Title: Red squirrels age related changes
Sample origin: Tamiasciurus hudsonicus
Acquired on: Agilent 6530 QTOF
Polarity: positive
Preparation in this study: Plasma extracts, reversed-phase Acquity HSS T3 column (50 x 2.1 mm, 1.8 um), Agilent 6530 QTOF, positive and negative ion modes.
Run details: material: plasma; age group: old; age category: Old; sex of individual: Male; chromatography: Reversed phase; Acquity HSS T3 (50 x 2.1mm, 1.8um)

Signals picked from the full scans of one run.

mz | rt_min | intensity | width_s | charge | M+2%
182.971 | 27.48 | 6.6e3 | 53 | - | -
654.640 | 27.48 | 6.0e3 | 8 | 1 | 19
892.706 | 27.49 | 3.6e3 | 6 | - | -
865.682 | 27.49 | 3.3e3 | 9 | - | -
173.962 | 27.51 | 7.3e3 | 53 | - | -
631.529 | 27.53 | 7.4e3 | 7 | 1 | -
934.727 | 27.53 | 4.3e3 | 4 | 1 | -
664.590 | 27.54 | 3.4e3 | 9 | 1 | -
185.988 | 27.54 | 3.2e3 | 53 | - | -
933.738 | 27.55 | 6.2e3 | 22 | 1 | 36
140.995 | 27.56 | 1.3e4 | 53 | - | -
74.097 | 27.56 | 4.5e3 | 53 | - | -
622.614 | 27.59 | 1.8e4 | 7 | 1 | 11
604.603 | 27.60 | 1.1e4 | 8 | 1 | 14
667.662 | 27.60 | 3.3e3 | 8 | 1 | -
159.983 | 27.61 | 6.1e3 | 53 | - | -
786.633 | 27.61 | 3.5e3 | 10 | - | -
786.623 | 27.61 | 3.2e3 | 12 | - | -
868.687 | 27.63 | 6.2e3 | 11 | 1 | -
869.692 | 27.64 | 3.9e3 | 6 | - | -
791.618 | 27.66 | 1.7e4 | 20 | 1 | 19
779.617 | 27.67 | 6.0e3 | 19 | 1 | 28
687.565 | 27.67 | 3.4e3 | 42 | - | -
143.031 | 27.68 | 4.7e3 | 55 | - | -
902.754 | 27.68 | 4.5e3 | 22 | - | -
393.299 | 27.70 | 3.4e3 | 53 | - | -
917.725 | 27.71 | 3.5e3 | 25 | - | -
931.726 | 27.72 | 6.3e3 | 10 | - | -
142.990 | 27.72 | 5.5e3 | 55 | - | -
176.953 | 27.73 | 5.3e3 | 53 | - | -
881.757 | 27.74 | 1.6e4 | 53 | - | -
915.708 | 27.75 | 1.1e4 | 25 | - | -
673.586 | 27.75 | 5.2e3 | 49 | 1 | 14
932.729 | 27.75 | 4.1e3 | 7 | - | -
916.713 | 27.78 | 7.7e3 | 25 | - | -
630.619 | 27.80 | 6.6e3 | 8 | 1 | -
110.008 | 27.80 | 3.4e3 | 133 | 1 | -
672.581 | 27.81 | 1.4e4 | 47 | - | -
648.631 | 27.81 | 1.2e4 | 8 | 1 | -
376.314 | 27.83 | 5.6e3 | 7 | 1 | -
